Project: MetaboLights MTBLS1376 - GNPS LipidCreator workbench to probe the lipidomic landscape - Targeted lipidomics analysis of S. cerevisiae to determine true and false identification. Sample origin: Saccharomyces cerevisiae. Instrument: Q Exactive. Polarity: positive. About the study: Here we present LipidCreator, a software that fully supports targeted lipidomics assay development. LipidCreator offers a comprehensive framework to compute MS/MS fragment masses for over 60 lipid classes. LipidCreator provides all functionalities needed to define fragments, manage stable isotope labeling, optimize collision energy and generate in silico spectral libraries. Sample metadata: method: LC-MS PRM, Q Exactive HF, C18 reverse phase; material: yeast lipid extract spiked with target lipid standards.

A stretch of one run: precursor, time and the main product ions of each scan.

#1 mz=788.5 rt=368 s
(212.0,100) (184.1,18) (266.7,5) (362.3,4) (116.9,4) (242.9,4) (471.0,4) (447.8,4) (358.9,3) (58.8,3) (126.7,3) (64.8,3) (282.1,3) (71.1,3) (197.0,3) (244.7,3) (244.8,3) (128.9,3)

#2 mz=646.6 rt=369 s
(212.0,100) (212.0,42) (303.5,22) (60.6,6) (69.5,6) (63.1,6) (532.1,6) (227.6,6) (68.2,5) (246.9,5) (81.5,5) (71.4,5) (66.2,5) (140.0,5) (75.8,5) (595.8,5) (157.9,5) (58.3,5) (375.0,5) (65.6,5) (60.6,5) (128.6,5) (73.2,5) (68.4,5) (137.3,5)

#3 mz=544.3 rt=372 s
(211.8,100) (211.8,30) (303.5,18) (544.4,6) (106.9,5) (148.5,5) (304.1,5) (388.7,5) (218.8,5) (177.3,4) (93.1,4) (406.6,4) (183.0,4) (174.0,4) (332.9,4) (359.7,4) (479.8,4) (64.3,4) (108.0,4) (63.8,4) (114.4,4) (60.0,4)

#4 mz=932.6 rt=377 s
(212.0,100) (212.0,43) (540.8,12) (638.7,9) (659.2,6) (406.4,6) (65.6,5) (71.4,5) (184.1,5) (105.7,5) (71.4,5) (120.5,5) (65.7,5) (123.2,5) (295.9,5) (312.4,5) (280.9,5) (356.7,5) (173.7,5) (66.9,4) (108.8,4)

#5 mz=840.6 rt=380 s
(212.0,100) (212.0,24) (546.8,18) (303.5,10) (644.8,7) (271.4,6) (319.0,5) (828.6,5) (389.8,5) (433.7,5) (409.6,5) (134.9,5) (65.7,5) (58.9,5) (458.0,5) (271.4,5) (63.1,5) (68.1,4) (119.8,4) (125.1,4) (137.8,4) (121.2,4) (77.8,4)

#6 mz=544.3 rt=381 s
(212.0,100) (303.5,20) (544.3,17) (212.0,17) (133.1,16) (65.6,6) (62.9,5) (134.3,5) (231.2,5) (71.3,5) (58.3,5) (224.6,5) (65.6,4) (167.5,4) (373.0,4) (304.9,4) (217.7,4) (260.0,4) (276.4,4) (68.4,4) (58.2,4) (59.8,4) (102.7,4) (60.6,4) (60.6,4)

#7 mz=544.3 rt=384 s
(211.8,100) (303.5,14) (544.3,13) (88.7,4) (88.6,4) (65.2,4) (104.9,4) (153.9,4) (97.4,4) (61.8,4) (232.2,3) (73.9,3) (70.8,3) (53.7,3) (112.4,3) (80.8,3)

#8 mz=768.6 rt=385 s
(212.0,100) (376.8,23) (474.8,20) (65.6,4) (63.0,4) (68.4,4) (239.8,4) (54.1,4) (371.2,3) (77.8,3) (71.4,3) (98.2,3) (71.1,3) (58.2,3) (62.1,3) (239.3,3) (171.6,3) (324.9,3) (60.5,3)

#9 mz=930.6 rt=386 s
(212.0,100) (184.1,33) (212.0,27) (303.5,9) (278.6,6) (65.5,5) (759.5,5) (65.6,5) (65.6,5) (68.5,5) (68.0,5) (296.4,5) (437.7,5) (342.0,4) (308.1,4) (272.8,4) (112.9,4) (291.5,4) (317.6,4) (81.2,4) (136.7,4) (153.2,4) (74.4,4)

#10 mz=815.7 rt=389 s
(212.0,100) (212.0,61) (303.5,29) (736.4,8) (634.5,7) (327.8,6) (58.3,6) (379.0,6) (391.6,6) (438.5,6) (449.3,6) (93.4,6) (289.4,6) (644.3,6) (68.4,6) (95.8,6) (60.6,6) (555.7,6) (77.8,6) (89.5,6) (165.4,6) (60.6,6) (594.4,6) (77.6,5)

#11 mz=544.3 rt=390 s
(211.8,100) (133.1,33) (211.8,27) (213.1,5) (100.3,5) (204.9,5) (182.5,5) (84.6,4) (295.3,4) (325.3,4) (544.4,4) (106.8,4) (105.9,4) (339.5,4) (172.4,4) (511.2,4) (268.6,4) (80.2,4)

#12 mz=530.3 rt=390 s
(212.0,100) (359.2,33) (530.4,16) (485.3,12) (291.2,6) (133.1,5) (62.8,5) (169.0,4) (73.0,4) (280.9,4) (209.1,4) (338.5,4) (344.2,4) (93.4,4) (460.6,3) (80.5,3) (134.8,3) (138.5,3) (65.6,3) (408.6,3) (62.7,3) (79.6,3) (125.7,3) (60.6,3) (63.8,3)

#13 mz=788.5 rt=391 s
(212.0,100) (212.0,81) (184.1,53) (303.5,14) (211.6,7) (81.4,7) (112.9,7) (573.0,7) (676.9,6) (190.4,6) (68.0,6) (171.6,6) (81.0,6) (70.7,6) (58.3,6) (71.3,6) (56.4,6) (58.6,5) (76.9,5)

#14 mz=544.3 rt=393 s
(211.8,100) (133.1,15) (211.8,14) (303.5,8) (447.1,4) (83.8,4) (342.9,4) (388.0,4) (291.6,4) (162.7,4) (429.3,4) (118.0,3) (435.2,3) (59.0,3) (67.1,3) (140.3,3) (63.2,3) (70.6,3) (178.5,3) (68.5,3) (118.8,3) (142.2,3) (51.4,3) (85.8,3) (62.5,3) (57.7,3)

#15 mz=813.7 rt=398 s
(212.0,100) (184.1,43) (212.0,26) (58.3,5) (65.6,5) (506.9,5) (179.6,4) (677.4,4) (185.1,4) (68.5,4) (276.6,4) (199.9,4) (734.2,4) (414.2,4) (64.9,4) (65.8,4) (65.6,4) (68.3,4) (70.5,4) (120.7,4) (71.0,3) (71.4,3)

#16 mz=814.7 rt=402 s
(211.7,100) (211.7,17) (184.1,13) (263.7,5) (67.9,4) (331.5,4) (137.5,4) (70.5,4) (137.4,4) (70.7,4) (501.0,4) (231.9,3) (363.5,3) (186.2,3) (340.9,3)

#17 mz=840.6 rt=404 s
(212.0,100) (546.8,37) (212.0,17) (65.6,5) (60.5,5) (355.5,4) (176.3,4) (125.8,4) (71.1,4) (71.2,4) (248.7,4) (384.3,4) (79.3,4) (219.1,4) (226.9,4) (142.4,4) (172.0,4) (740.3,4) (65.6,4) (115.0,4) (63.0,4) (93.7,4) (89.1,4) (96.5,4) (60.5,4) (174.4,3)

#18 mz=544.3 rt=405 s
(212.0,100) (212.0,72) (303.5,13) (65.6,9) (228.0,8) (252.3,7) (150.1,7) (129.6,7) (156.0,7) (56.0,7) (221.8,7) (369.0,7) (274.0,7) (53.8,7) (246.9,7) (195.5,6) (233.7,6) (174.9,6) (257.0,6) (354.0,6) (185.0,6) (103.6,6) (161.1,6) (58.3,6) (130.9,6) (60.4,6) (168.8,6) (58.5,6) (133.0,6) (65.6,6) (177.9,6) (65.3,5)

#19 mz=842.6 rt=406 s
(212.0,100) (212.0,47) (184.1,24) (60.5,7) (71.3,6) (61.9,6) (253.5,6) (60.4,6) (111.8,5) (594.2,5) (63.8,5) (254.3,5) (357.1,5) (202.2,5) (71.3,5) (60.7,5) (203.8,5) (65.7,5) (242.9,4) (114.5,4)

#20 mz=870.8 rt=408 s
(212.0,100) (212.0,54) (303.5,15) (385.0,7) (774.0,6) (534.2,6) (809.4,6) (205.3,5) (60.5,5) (71.9,5) (64.5,5) (143.3,5) (65.6,5) (127.4,5) (109.1,5) (65.3,5) (140.5,5) (121.5,5) (79.8,5) (176.2,4) (64.6,4)

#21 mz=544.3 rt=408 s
(211.8,100) (211.8,29) (303.5,16) (70.8,6) (150.1,5) (117.5,5) (73.9,5) (59.8,5) (82.9,4) (460.4,4) (54.2,4) (107.2,4) (451.3,4) (104.8,4) (65.1,4)

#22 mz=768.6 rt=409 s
(212.0,100) (376.8,33) (474.8,29) (383.3,20) (394.9,5) (163.1,4) (594.3,4) (275.5,4) (147.9,4) (58.2,4) (58.3,4) (74.3,4) (74.9,3) (80.4,3) (63.5,3) (60.6,3) (65.6,3) (54.8,3) (258.7,3) (122.5,3)

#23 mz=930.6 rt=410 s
(212.0,100) (184.1,55) (212.0,40) (303.5,11) (65.6,7) (930.6,5) (238.2,5) (65.1,5) (273.1,5) (86.5,5) (87.1,5) (65.6,5) (65.7,5) (65.4,5) (71.3,5)

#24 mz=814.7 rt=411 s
(211.7,100) (211.7,91) (303.5,20) (184.1,8) (325.4,8) (99.2,7) (190.5,7) (289.2,7) (88.8,7) (352.3,7) (233.5,6) (233.4,6) (414.5,6) (76.7,6) (58.7,6) (58.6,6) (104.8,6) (74.2,6) (185.6,6)

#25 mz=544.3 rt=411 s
(211.8,100) (211.8,17) (303.5,11) (67.4,4) (179.0,4) (112.6,4) (87.2,4) (420.1,4) (62.2,4) (170.1,4) (76.3,4) (67.8,3) (65.0,3) (116.2,3) (56.9,3) (89.1,3) (52.1,3) (80.7,3)

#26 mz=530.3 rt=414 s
(212.0,100) (212.0,82) (359.2,58) (530.4,40) (485.3,28) (133.1,23) (303.5,14) (73.0,11) (291.2,10) (495.4,9) (165.1,8) (63.0,7) (134.0,7) (85.1,7) (344.9,7) (287.8,6) (241.4,6) (132.6,6) (447.7,6) (146.2,6) (423.4,6) (87.0,6) (62.7,6) (173.1,6) (340.1,6) (68.2,6) (432.5,6) (65.6,6) (139.5,6) (58.6,5) (161.4,5)

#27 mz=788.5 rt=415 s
(212.0,100) (184.1,18) (89.1,12) (133.1,7) (124.5,4) (65.7,4) (177.1,4) (199.9,4) (138.2,4) (63.1,3) (57.1,3) (93.5,3) (145.3,3) (179.4,3) (92.3,3)

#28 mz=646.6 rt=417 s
(212.0,100) (212.0,20) (303.5,14) (60.5,5) (63.0,5) (257.2,4) (60.5,4) (65.6,4) (65.6,4) (552.4,4) (77.7,4) (63.6,4) (57.2,4) (73.1,4) (191.1,4) (58.3,4) (292.2,4) (128.5,4) (50.7,4) (50.9,4) (65.7,4) (65.6,3) (68.1,3)

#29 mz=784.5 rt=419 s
(212.0,100) (212.0,83) (392.8,14) (184.1,9) (392.2,7) (138.4,7) (60.6,7) (693.3,7) (208.9,6) (65.7,6) (58.4,6) (602.0,6) (613.6,6) (63.1,6) (320.5,6) (96.9,6) (63.1,6) (150.6,5) (115.3,5) (59.7,5) (97.5,5)

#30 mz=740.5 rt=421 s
(212.0,100) (212.0,44) (303.5,16) (376.8,6) (313.7,6) (450.0,6) (502.9,6) (304.4,6) (65.6,6) (474.8,6) (304.1,5) (63.0,5) (71.3,5) (143.5,5) (71.3,5) (126.9,5) (59.8,5) (281.4,5) (376.8,5) (175.7,5) (142.1,5) (99.8,5) (149.8,5) (69.6,5) (643.8,5)

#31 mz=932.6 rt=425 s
(212.0,100) (540.8,26) (212.0,16) (638.7,9) (184.1,7) (514.6,5) (194.8,5) (891.5,4) (143.6,4) (197.8,4) (263.0,4) (71.4,4) (851.1,4) (173.2,4) (110.7,4) (114.9,4) (151.9,4) (67.7,4) (341.0,4) (175.0,4) (782.7,4) (343.2,4) (152.6,4)

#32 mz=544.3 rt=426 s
(211.8,100) (211.8,38) (303.5,18) (509.4,7) (73.9,6) (339.3,6) (96.8,5) (65.6,5) (154.9,5) (65.0,5) (107.8,5) (63.1,5) (422.5,5) (65.0,5) (76.9,5) (65.9,4) (88.3,4) (91.6,4) (125.5,4) (64.5,4) (58.7,4) (52.3,4)

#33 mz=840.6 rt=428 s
(212.0,100) (546.8,65) (212.0,37) (528.8,7) (644.8,6) (60.6,6) (68.3,6) (62.9,5) (561.9,5) (829.1,5) (638.1,5) (68.3,5) (60.5,5) (367.0,5) (436.8,5) (63.0,5) (71.3,5) (65.5,5) (78.2,5) (496.5,5) (619.3,5) (141.7,5) (261.8,4) (68.4,4) (72.5,4) (148.6,4) (102.4,4) (71.4,4) (91.9,4) (77.0,4) (355.5,4) (63.9,4) (79.5,4)

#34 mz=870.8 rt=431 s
(212.0,100) (212.0,77) (303.5,28) (184.1,10) (68.4,8) (548.5,7) (248.6,7) (504.5,7) (100.1,7) (65.6,7) (69.8,7) (297.5,6) (76.0,6) (421.5,6) (248.2,6) (65.4,6) (65.6,6) (101.8,6) (61.1,5)

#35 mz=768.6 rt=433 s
(212.0,100) (212.0,45) (376.8,40) (709.4,26) (474.8,23) (585.4,21) (768.5,10) (491.4,10) (394.9,9) (65.6,7) (65.6,6) (68.4,6) (87.1,5) (56.2,5) (392.7,5) (522.7,5) (195.2,5) (71.3,5) (68.9,5) (183.2,5) (65.9,5) (156.7,5) (182.3,5) (109.8,5) (53.8,5) (63.0,5) (56.9,4)

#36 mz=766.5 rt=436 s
(212.0,100) (212.0,18) (184.1,15) (303.5,14) (432.1,5) (128.2,4) (62.9,4) (74.4,4) (85.1,4) (74.6,4) (56.0,4) (588.4,4) (74.8,4) (65.7,4) (620.4,4) (56.3,4) (93.8,4) (65.7,4) (94.5,3) (58.2,3) (175.4,3) (65.6,3) (59.0,3) (60.5,3)

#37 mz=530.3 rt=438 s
(212.0,100) (359.2,32) (530.4,28) (212.0,17) (485.3,10) (495.4,7) (291.2,6) (89.1,5) (285.6,5) (223.8,5) (63.0,5) (236.1,5) (98.6,5) (273.3,5) (70.8,5) (365.9,5) (290.3,4) (58.9,4) (71.9,4) (213.1,4) (65.6,4) (77.8,4) (65.6,4) (68.2,3)

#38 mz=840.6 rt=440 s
(546.8,100) (528.8,25) (644.8,25) (711.6,20) (711.7,12) (563.5,8) (188.0,8) (126.8,8) (184.1,8) (165.8,7) (62.3,7) (59.4,7) (413.4,7) (638.4,7) (662.2,7) (79.2,7) (370.6,7) (769.8,7) (273.7,6) (296.1,6) (65.0,6) (264.9,6) (62.7,6) (80.6,6) (64.7,6) (67.7,6) (70.7,6) (292.5,6) (324.8,6) (71.9,6) (66.2,6) (106.8,6) (76.7,6) (65.3,6) (65.5,5)

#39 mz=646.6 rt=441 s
(184.1,100) (212.0,70) (212.0,21) (646.4,12) (144.0,4) (68.2,4) (145.9,4) (90.8,4) (71.2,4) (555.6,3) (116.1,3) (259.9,3) (65.5,3) (348.7,3) (59.0,3) (65.4,3)

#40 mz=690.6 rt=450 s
(212.0,100) (212.0,30) (303.5,19) (422.3,6) (74.6,5) (65.6,5) (292.0,4) (302.3,4) (334.6,4) (65.4,4) (204.2,4) (154.1,4) (321.4,4) (680.6,4) (305.3,4) (72.7,4) (60.4,4) (76.4,4) (89.4,4)
